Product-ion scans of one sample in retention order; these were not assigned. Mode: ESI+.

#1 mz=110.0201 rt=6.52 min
99.9475	95
100.0124	51
110.0207	100

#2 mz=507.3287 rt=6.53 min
89.0609	6
103.0418	5
149.0292	6
163.0987	4
204.1900	5
225.1224	5
235.1176	5
251.0801	5
269.0773	7
277.1033	5
279.2266	7
281.1277	6
299.1299	39
321.2415	8
331.2036	4
337.2641	5
474.2827	6
507.3263	100

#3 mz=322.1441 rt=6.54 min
97.0999	2
162.0990	3
165.0350	7
167.0155	3
193.0638	2
213.0202	2
215.0371	7
279.1083	4
281.1195	6
282.1233	3
285.2423	3
286.2402	6
287.2292	5
297.1335	6
299.1292	100
300.1328	16
320.2269	8
322.1470	10

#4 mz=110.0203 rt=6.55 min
81.9389	79
99.0077	73
99.9289	33
100.9459	88
110.0217	100

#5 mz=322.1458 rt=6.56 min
180.9942	3
181.0295	2
193.0676	4
215.0358	5
279.1128	3
281.1223	7
282.1215	3
295.1021	4
297.1238	4
299.1300	100
300.1320	13
303.2357	2
304.2465	2
305.2473	5
320.2316	3
322.1438	8

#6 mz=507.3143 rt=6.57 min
127.1451	5
133.0838	4
166.0549	3
193.0673	6
215.0377	6
277.0944	4
279.1041	11
280.1079	4
281.1192	13
295.0974	3
297.1157	10
298.1403	4
299.1302	100
300.1404	12
322.1418	4
440.1668	4
505.3076	10
507.3167	81

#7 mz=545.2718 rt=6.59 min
133.0833	6
159.1186	4
221.0673	5
253.1366	6
265.1632	4
277.1431	4
299.1266	7
357.1717	5
465.2016	4
465.3114	6
465.3776	32
466.3745	5
505.3170	9
525.9882	4
543.2519	4
543.3777	4
543.4075	6
545.2697	100

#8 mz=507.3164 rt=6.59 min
89.0616	48
95.0851	41
133.0942	49
197.0784	38
208.0315	46
227.2404	43
235.1331	39
241.2301	37
250.0705	39
283.1766	39
295.1550	48
299.1291	100
327.2056	60
327.2984	41
342.8944	37
471.1270	39
504.3941	39
505.3188	57

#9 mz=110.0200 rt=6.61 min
87.0054	100
90.9450	60

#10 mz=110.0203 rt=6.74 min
77.9962	18
87.0030	100
90.9435	42

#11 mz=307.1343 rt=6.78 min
83.0868	49
99.1173	88
109.1041	88
125.1382	21
145.0971	74
152.0183	52
159.1207	78
193.1553	55
194.2372	44
203.1882	63
211.0403	60
219.2197	100
220.2149	61
243.0738	56
268.0600	60
283.9798	56
305.1309	83

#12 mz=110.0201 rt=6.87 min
77.9981	76
90.9074	56
96.0073	66
97.0698	18
98.8919	15
99.0135	30
99.9493	100
100.9450	42

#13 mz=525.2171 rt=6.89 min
160.9888	4
179.0028	2
205.0140	5
249.0432	6
313.1447	3
331.1930	3
375.2196	6
401.2336	13
402.2370	2
403.2391	2
413.3285	2
443.2585	3
444.2765	2
445.2599	100
446.2635	27
447.2640	6
523.2255	3
525.2180	53

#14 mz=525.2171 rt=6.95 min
145.1201	11
205.0118	10
221.1347	5
249.0403	6
313.1427	9
328.2006	6
331.1917	5
357.2157	6
401.2328	19
402.2411	5
443.2741	9
445.2594	100
446.2627	28
447.2614	9
509.4005	5
523.2192	6
523.3413	6
525.2164	60

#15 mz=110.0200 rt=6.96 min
87.5055	17
89.5066	22
90.9467	6
97.5155	30
98.5131	100
99.0144	26

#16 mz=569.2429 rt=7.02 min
133.0864	5
177.1109	7
205.0165	5
249.0394	8
319.1529	3
357.2052	3
375.2194	5
401.2349	9
445.2524	11
487.2890	6
488.2926	3
489.2856	100
490.2843	26
491.2873	6
509.4095	7
553.4308	5
567.2555	5
569.2398	34

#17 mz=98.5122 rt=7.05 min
87.0051	93
90.9502	100

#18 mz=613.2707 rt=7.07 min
205.0138	10
249.0428	8
251.0447	4
275.0519	5
333.1469	11
334.1547	6
375.2137	6
388.2414	4
401.2364	5
445.2610	11
446.2651	4
489.2821	8
490.2937	6
533.3121	100
534.3191	32
535.3159	10
611.2726	4
613.2682	94

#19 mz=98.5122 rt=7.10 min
77.9959	18
89.5059	27
98.5121	100

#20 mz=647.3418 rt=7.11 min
133.0844	4
155.1026	3
161.0939	4
221.1363	3
241.2471	3
257.0027	4
272.1731	3
281.2407	4
333.1476	3
371.2297	3
393.2989	4
527.3878	9
528.3826	4
531.2898	3
567.4441	38
568.4468	15
631.4171	3
647.3422	100

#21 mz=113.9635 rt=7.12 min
90.9481	13
113.9641	100

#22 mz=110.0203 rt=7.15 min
87.0023	37
90.9506	47
98.8599	21
99.0119	100
99.9487	32

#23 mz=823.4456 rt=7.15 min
164.9873	1
177.1098	1
177.1628	1
265.1070	1
309.1252	1
510.6220	1
523.3229	1
659.4741	1
703.4955	7
704.5054	1
721.5202	2
722.5041	3
723.5161	2
725.5680	1
743.5524	2
744.5733	1
821.5201	1
823.4454	100

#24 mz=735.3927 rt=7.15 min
216.0747	2
239.0845	2
321.2201	2
348.2535	2
353.2154	2
354.1892	2
375.1505	2
437.1920	2
455.3113	2
481.2235	2
615.4456	15
616.4379	3
617.4527	2
655.5095	3
656.5107	2
732.9708	2
733.4603	10
735.3927	100

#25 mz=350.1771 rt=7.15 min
167.0148	4
179.0577	3
217.1929	2
219.0818	5
252.0710	3
261.2199	2
305.1202	3
307.1388	12
309.1452	10
310.1542	3
325.1496	9
327.1603	100
328.1659	22
329.1586	4
348.2601	5

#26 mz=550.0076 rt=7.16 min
115.9611	81
161.1376	49
173.9956	52
218.0321	48
229.9227	64
249.9111	69
294.1809	54
311.1975	54
317.9545	53
327.1559	63
355.1892	53
433.9382	54
508.9814	48
513.3449	57
526.9902	62
543.9761	74
547.3574	74
548.3757	100

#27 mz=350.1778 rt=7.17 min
165.0366	3
219.0769	3
305.1151	2
307.1353	11
308.1356	3
309.1507	9
325.1438	8
326.1655	5
327.1608	100
328.1642	13
329.1610	6
348.2600	3
350.1728	4

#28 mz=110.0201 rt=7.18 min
81.9419	29
87.0058	100
90.9476	22
95.9551	29
99.0117	6
100.9482	47

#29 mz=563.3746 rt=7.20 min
165.0312	3
179.0523	3
197.0329	2
215.0346	6
281.2444	4
305.1155	3
307.1355	7
308.1384	5
309.1481	20
310.1535	4
311.1577	3
325.1444	3
326.1559	3
327.1616	100
328.1652	19
329.1711	3
561.3905	4
563.3736	60

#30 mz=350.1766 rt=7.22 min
95.0843	2
151.0198	3
165.0345	2
179.0477	3
197.0241	4
215.0393	6
219.0806	5
221.0979	3
259.1171	3
307.1326	7
309.1508	5
313.2725	3
325.1565	6
327.1615	100
328.1637	20
329.1626	2
350.1774	11

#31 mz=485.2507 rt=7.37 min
111.1188	14
134.0873	12
160.9931	14
195.0985	9
196.1254	9
207.1034	12
218.0740	10
267.1612	22
276.1446	11
282.9033	10
283.1840	9
299.2921	10
365.2961	13
368.1265	8
405.3549	51
445.2411	16
483.3786	59
485.2514	100

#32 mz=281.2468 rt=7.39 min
97.1005	36
111.1158	41
123.1162	18
125.1325	29
141.0951	14
153.1623	22
165.1328	17
176.1549	14
179.1487	18
185.1487	14
195.1019	14
221.1907	22
245.2266	64
246.2354	15
257.0862	15
263.2357	100
264.2427	40
281.2439	64

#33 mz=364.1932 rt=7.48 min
83.0258	3
111.1129	3
154.9809	3
181.0220	3
181.0629	3
189.0093	4
215.0402	3
243.0674	3
269.0947	3
319.1330	4
321.1540	9
322.1614	3
323.1671	7
341.1752	100
342.1801	12
343.1665	4
362.2697	4
364.1889	8

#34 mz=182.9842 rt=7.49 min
96.9352	6
141.9602	35
142.9604	27
159.9290	11
159.9421	10
159.9679	100
165.0919	13
165.1295	12
166.1230	14
177.9478	13
178.9615	12
178.9863	10

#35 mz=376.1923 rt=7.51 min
83.0873	7
134.9888	6
135.1165	7
165.0368	8
197.0597	7
259.1185	13
261.1269	6
263.1461	6
283.1123	7
290.1660	8
335.1666	16
336.1718	6
337.1593	9
351.1704	13
353.0179	7
353.1771	100
354.1791	40
356.3757	7

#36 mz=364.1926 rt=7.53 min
151.0226	4
165.0341	3
174.9871	3
179.0528	9
192.8979	3
197.0682	3
207.0793	5
213.0376	3
215.0362	6
235.1108	6
261.0432	3
321.1486	4
323.1659	6
339.1599	5
340.1783	3
341.1749	100
342.1831	16
364.1966	4

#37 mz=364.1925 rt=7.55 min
129.9665	4
152.9957	5
165.0392	4
186.0126	5
193.0630	5
197.0209	5
215.0357	9
233.0928	6
235.1241	4
236.1108	4
296.8278	5
321.1528	6
323.1649	12
324.1723	4
339.1805	12
341.1765	100
342.1795	21
364.1965	4

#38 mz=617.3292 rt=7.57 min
131.0834	2
162.0718	2
177.1217	2
177.1632	2
299.2946	3
301.1201	2
327.2033	4
337.3578	2
343.3275	2
347.1776	2
361.1806	8
362.1753	2
493.3440	2
497.3780	5
537.4317	11
559.4092	2
579.3971	2
617.3290	100

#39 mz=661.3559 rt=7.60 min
167.0347	1
177.1104	1
217.1136	1
236.1591	1
239.0818	2
265.0910	2
337.0959	1
347.2520	2
353.2252	1
361.1768	1
497.3821	1
541.3996	9
542.4000	3
558.4083	1
581.4612	6
599.4349	1
603.4216	1
661.3553	100

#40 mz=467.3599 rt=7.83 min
111.0437	7
129.0870	6
170.9962	7
196.9931	8
261.1318	7
289.2802	7
329.1658	9
347.1815	11
349.4321	8
354.1904	6
370.2002	17
371.1977	8
389.2219	7
407.3309	87
408.3298	24
465.2463	18
465.3174	100
467.3608	51

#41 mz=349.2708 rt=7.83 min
161.0203	4
189.1544	3
305.0486	1
305.2180	2
305.2592	3
305.3015	1
307.1364	4
345.7770	1
347.1784	4
347.2403	3
347.3022	4
349.2683	100

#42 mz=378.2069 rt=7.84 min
108.9586	19
147.0065	25
151.0949	23
186.0662	16
189.1246	19
191.0058	14
215.0425	18
227.0547	22
247.2342	19
330.2429	18
334.2118	19
337.1237	19
337.1744	18
347.2467	24
353.1970	34
355.1932	100
376.2788	16
376.3177	16

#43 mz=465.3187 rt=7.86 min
113.1350	7
115.1082	12
153.0474	8
173.1574	17
210.9791	8
221.1607	7
268.0151	8
274.1348	9
313.2770	8
324.1769	7
327.1440	7
347.1878	8
396.2122	7
397.1939	7
419.9690	8
463.3394	10
463.4052	11
465.3181	100

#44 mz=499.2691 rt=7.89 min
123.0804	7
142.9375	7
181.1231	7
227.1280	7
231.1942	7
245.0014	8
259.8933	8
305.1060	5
338.1155	6
375.1951	8
381.2741	9
391.2057	6
403.1960	6
457.1125	5
457.9751	5
481.2533	5
497.3656	24
499.2654	100

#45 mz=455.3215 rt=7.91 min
81.0329	46
89.0614	14
115.1110	100
117.0909	31
173.1540	88
174.1604	15
175.1354	22
185.1386	13
231.1949	28
233.1710	27
289.2416	21
291.2204	13
347.2787	13
369.2510	17
375.3492	47
393.3650	13
429.2814	34
453.3322	15

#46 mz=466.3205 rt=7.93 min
96.9981	20
133.0874	16
155.9822	19
173.1530	35
179.0901	14
187.0263	17
187.0922	23
193.0189	12
226.2162	27
231.1888	11
308.2944	18
389.2970	15
421.3600	12
423.2668	12
429.2751	14
445.3582	12
464.3937	13
466.3188	100

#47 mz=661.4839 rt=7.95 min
117.0909	5
133.1012	3
137.1315	3
193.1158	2
203.1248	2
269.1397	4
293.2103	2
303.2669	3
307.1877	6
320.3210	3
323.1941	2
349.1886	3
351.2681	3
619.4274	2
658.4592	3
659.4362	19
659.4965	4
661.4822	100

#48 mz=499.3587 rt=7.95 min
99.0423	6
109.0642	7
131.0815	6
171.1308	8
177.1109	8
237.0595	6
242.2112	6
298.2753	6
329.1311	6
381.2678	25
419.3692	30
420.3691	8
441.3471	7
458.2995	6
480.4377	11
481.4388	6
497.3592	47
499.3621	100

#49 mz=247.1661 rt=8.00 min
124.0888	100
124.1514	10
125.0584	3
125.0935	25
166.1110	16
177.0850	12
189.1218	12
201.0224	13
206.1413	14
229.2139	12
247.1624	85

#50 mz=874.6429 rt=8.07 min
89.0588	4
133.0842	7
171.1366	6
177.1112	2
262.2501	6
301.1844	2
311.2920	100
312.2984	28
313.3018	5
355.3227	2
443.3754	2
516.4942	3
534.4935	3
857.6231	3
858.5980	5
859.6330	3
872.6367	3
874.6448	42

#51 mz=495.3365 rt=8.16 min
115.1099	100
123.0801	23
126.1023	25
149.1354	32
159.1378	27
174.1554	32
195.0970	29
209.0838	23
235.1302	25
248.8025	27
249.1378	23
249.2049	38
267.1721	24
273.1590	23
337.1178	25
348.2788	23
493.2780	25
493.3464	76

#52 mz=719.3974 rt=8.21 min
182.8951	1
203.1784	1
207.0921	1
227.2060	1
230.1415	1
237.0697	1
243.1207	1
276.1490	1
315.2274	1
450.1610	1
524.4115	1
599.4512	7
600.4470	2
601.4575	1
639.4507	1
639.4861	1
717.4745	1
719.3990	100

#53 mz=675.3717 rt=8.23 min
117.0911	1
175.1347	1
176.1396	1
195.0566	1
233.1761	3
239.0815	2
291.2252	1
313.2650	1
362.1138	1
483.3531	1
555.4207	10
556.4259	1
572.4191	1
593.4355	1
595.4824	2
673.4553	2
673.4983	1
675.3687	100

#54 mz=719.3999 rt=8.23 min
102.0715	1
132.9858	1
175.1123	1
239.0858	2
243.1132	1
244.1208	1
265.1107	2
283.1049	1
307.2204	1
309.1324	1
309.1587	1
420.3137	1
599.4512	11
600.4561	3
639.5035	1
717.4140	1
717.5271	2
719.3998	100

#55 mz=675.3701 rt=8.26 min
87.0438	26
97.1024	11
117.0913	23
163.1045	15
171.1385	11
175.1333	23
249.0735	13
268.2642	10
297.1710	11
297.2485	11
365.1346	12
555.4182	11
589.4075	17
595.4757	19
596.4093	14
617.4840	11
673.4568	11
675.3757	100

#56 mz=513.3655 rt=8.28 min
81.0309	12
115.1115	41
117.0913	43
118.0942	7
173.1531	100
174.1570	13
175.1326	27
185.1323	12
214.1554	18
231.1942	30
233.1733	15
243.1744	13
249.2015	6
291.2139	10
347.2768	9
369.2625	6
371.2410	9
429.2832	10

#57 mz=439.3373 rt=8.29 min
141.0925	7
155.1065	6
179.1115	8
217.1994	12
229.2000	10
256.1965	6
264.0764	5
298.1297	5
325.2826	6
339.3122	4
356.2690	5
379.1921	5
385.3225	5
395.3677	8
423.3674	9
437.1820	4
437.3514	6
439.3394	100

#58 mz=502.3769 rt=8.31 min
99.0781	3
115.0749	12
115.1120	44
116.1153	5
117.0909	100
118.0957	5
157.1212	3
173.1539	46
174.1547	5
175.1326	63
176.1322	6
231.1900	5
233.1749	39
234.1777	9
251.1867	3
291.2146	12
349.2592	12
407.2925	3

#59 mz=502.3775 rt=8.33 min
99.0788	4
101.0955	11
115.0746	19
115.1111	48
117.0911	100
157.1213	3
173.1182	3
173.1539	51
174.1551	7
175.1331	65
176.1371	9
189.1496	2
231.1972	3
233.1749	30
234.1744	6
291.2144	10
349.2615	8
425.3190	3

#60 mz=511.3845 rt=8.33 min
81.0302	24
115.1112	69
117.0909	45
173.1531	100
174.1537	14
175.1326	28
185.1333	24
214.1545	18
231.1958	31
233.1742	21
243.1743	10
255.1561	13
289.2354	10
291.2178	10
347.2800	14
387.2741	11
429.2818	21
509.3859	9

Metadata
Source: Homo sapiens
Mass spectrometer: maXis
Preparation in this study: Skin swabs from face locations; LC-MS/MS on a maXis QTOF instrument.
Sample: material: facial skin swab; time: day 14, 84 hours after use; treatment: Colgate facial cleanser
Dataset: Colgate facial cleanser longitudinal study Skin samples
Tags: Facial cleanser, skin, temporal
